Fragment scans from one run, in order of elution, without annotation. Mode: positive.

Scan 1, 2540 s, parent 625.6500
strong (>30%): 312.315 313.338 314.330
medium (5-30%): 607.513
weak (<5%): 221.085 296.087 429.326 430.346 431.261 493.395 551.453 565.583 567.503 569.368 589.494 590.849 608.376 617.070

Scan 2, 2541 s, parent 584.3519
strong (>30%): 566.648 567.375
medium (5-30%): 312.342 323.137 361.253 371.172 373.088 401.267 511.519 524.475 549.432 565.670
weak (<5%): 205.104 299.083 367.413 371.922 510.607 568.015

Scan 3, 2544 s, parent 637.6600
strong (>30%): 326.349 581.318
medium (5-30%): 312.388 582.360 619.513 620.519
weak (<5%): 267.271 325.340 429.350 513.425 525.190 561.412 565.384 577.486 579.577 601.554 629.041 629.696

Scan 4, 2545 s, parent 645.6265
strong (>30%): 95.086 176.029 191.195 194.941 248.075 312.321 316.390 501.724 533.389 562.813 583.180 586.120 598.513 603.564 633.508

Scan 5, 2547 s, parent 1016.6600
strong (>30%): 528.541 529.709 530.550 691.742 692.762 854.717 931.587 999.158
medium (5-30%): 660.376 780.784 853.820 870.871 925.695 929.789 954.667 957.021 972.896 980.927

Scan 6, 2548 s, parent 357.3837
strong (>30%): 312.364 339.201
medium (5-30%): 115.108 133.057 212.198 245.231 255.289 269.129 283.223 297.129 301.325 311.246 329.386 340.248
weak (<5%): 213.163 299.262 313.219 325.376

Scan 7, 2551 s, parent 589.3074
strong (>30%): 394.255 395.259
medium (5-30%): 571.566
weak (<5%): 382.338 383.327 396.261 419.412 475.433 529.536 531.587 533.453 553.599 572.474 580.668

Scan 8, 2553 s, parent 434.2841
strong (>30%): 311.182
medium (5-30%): 104.996 233.147 235.083 339.279 416.348
weak (<5%): 320.895 321.937 323.008 417.340

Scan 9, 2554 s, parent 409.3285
strong (>30%): 391.386
medium (5-30%): 349.390 351.347 353.390 373.449 392.357
weak (<5%): 223.134 225.212 249.255 267.330 291.355 305.276 309.315 321.361 335.337 364.427 365.343 381.426

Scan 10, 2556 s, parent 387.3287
strong (>30%): 201.119 369.351
medium (5-30%): 173.066 201.962 219.165 331.191 370.270
weak (<5%): 233.173 255.219 267.283 313.371 324.235 327.339 328.929 341.325 345.360 351.302 368.324

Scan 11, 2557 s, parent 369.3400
strong (>30%): 295.318 313.305 324.361 351.335
medium (5-30%): 81.083 83.098 95.058 109.098 125.166 137.126 139.126 199.855 200.963 277.324 281.076 323.319 327.061 352.286

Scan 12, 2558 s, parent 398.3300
strong (>30%): 107.027 135.095 137.018 352.416 380.392 381.395
medium (5-30%): 124.105 136.082 170.125 299.278 309.354 323.217 324.357 339.271 340.263 363.415 366.417 389.982

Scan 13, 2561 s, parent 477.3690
strong (>30%): 459.387 460.384
medium (5-30%): 369.125 392.030 403.389 417.373 419.375 433.660 445.507 468.668
weak (<5%): 123.106 209.083 220.959 271.051 435.520 442.390 449.487 461.566

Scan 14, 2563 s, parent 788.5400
strong (>30%): 603.627
medium (5-30%): 184.031 433.211 463.240 771.596
weak (<5%): 435.273 451.357 461.221 604.459 769.550 770.694

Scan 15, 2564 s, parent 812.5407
strong (>30%): 207.942 605.642 627.636 714.749 725.632
medium (5-30%): 184.073 454.390 485.334 645.703 727.671 738.625 753.660 754.731 794.710 795.557
weak (<5%): 473.286 474.388 724.794

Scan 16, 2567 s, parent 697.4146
strong (>30%): 599.597
medium (5-30%): 577.613 637.506 638.683 678.408 679.551 680.512
weak (<5%): 323.325 549.534 581.435 598.697 612.503 613.305 623.442 636.559 639.618 641.607 661.439

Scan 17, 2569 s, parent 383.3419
strong (>30%): 281.262 299.247 365.275
medium (5-30%): 263.205 295.265 311.364 323.257 325.285 337.381 339.205 347.357 355.438 366.290
weak (<5%): 155.060 246.804 253.305 269.164 309.258

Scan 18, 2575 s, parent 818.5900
strong (>30%): 633.763 784.766 800.670
medium (5-30%): 183.984 482.244 818.598
weak (<5%): 282.976 457.359 481.327 536.450 558.581 631.737 632.694 704.657 731.631 733.574 759.652 801.665

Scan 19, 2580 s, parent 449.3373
strong (>30%): 431.417
medium (5-30%): 165.179 389.480 391.403 393.304 405.475 413.465 432.395
weak (<5%): 183.157 273.237 291.246 299.275 305.345 355.440 361.369 375.430 392.426 433.197

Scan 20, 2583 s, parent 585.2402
strong (>30%): 568.544 569.299
medium (5-30%): 211.155 212.175 339.981 341.049 567.538
weak (<5%): 372.448 466.416 501.265 525.481 526.362 527.361 528.357 550.506 551.409

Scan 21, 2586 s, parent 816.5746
strong (>30%): 631.659 816.572
medium (5-30%): 461.280 462.321 798.683
weak (<5%): 184.051 435.369 436.317 463.301 487.320 629.773 632.683 756.847 757.634 780.857 782.726 799.712

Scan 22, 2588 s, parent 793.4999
strong (>30%): 457.308
medium (5-30%): 431.270 483.349 775.642
weak (<5%): 337.319 359.289 455.289 456.457 458.468 459.291 759.764

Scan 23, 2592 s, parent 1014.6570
strong (>30%): 528.554 852.722
medium (5-30%): 690.662 929.708 996.837
weak (<5%): 469.300 517.372 529.615 551.039 689.023 751.630 840.518 885.185 895.577 927.814 952.500 954.771 978.685

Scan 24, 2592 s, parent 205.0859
strong (>30%): 149.144
medium (5-30%): 109.121 119.103 135.122 143.177 146.908 163.163 163.976 188.066
weak (<5%): 101.074 123.124 132.945

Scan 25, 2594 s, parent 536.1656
strong (>30%): 149.045 281.052 299.062 344.977
medium (5-30%): 167.056 221.085 223.064 225.043 239.095 326.966 341.018 359.029 415.037
weak (<5%): 95.086 109.101 147.066 355.070 417.857

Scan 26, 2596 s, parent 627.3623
strong (>30%): 429.281 505.281
medium (5-30%): 167.009 193.071 221.068 297.123 309.126 325.169 549.341 609.478
weak (<5%): 207.183 233.090 311.215 323.218 351.152 401.316 427.299 428.398

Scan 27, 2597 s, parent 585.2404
strong (>30%): 568.173
medium (5-30%): 211.216 340.042
weak (<5%): 566.350

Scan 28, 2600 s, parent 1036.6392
strong (>30%): 874.705 875.727
weak (<5%): 951.595 1018.740 1019.917

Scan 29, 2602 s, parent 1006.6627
strong (>30%): 709.323 765.368 821.373
medium (5-30%): 599.490 653.301 731.490 747.351 803.469 819.700 822.307 856.696 921.626 988.732
weak (<5%): 543.280 675.535 763.978 823.150 877.098

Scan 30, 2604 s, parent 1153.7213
strong (>30%): 677.668 698.864 700.791 768.645 772.706 817.702 827.718 869.560 874.713 991.619 1005.828 1015.862 1037.674 1067.464 1068.689 1081.979 1110.528 1135.785

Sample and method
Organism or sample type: Homo sapiens
Acquired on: LTQ Orbitrap Velos
Sample: treatment: icMERS-CoV infection; material: primary human airway epithelial cells; extract: MPLEx chloroform/methanol, lipid phase; time: 36 h; method: lipidomics, positive mode, LC-MS/MS, LTQ Orbitrap Velos
Dataset: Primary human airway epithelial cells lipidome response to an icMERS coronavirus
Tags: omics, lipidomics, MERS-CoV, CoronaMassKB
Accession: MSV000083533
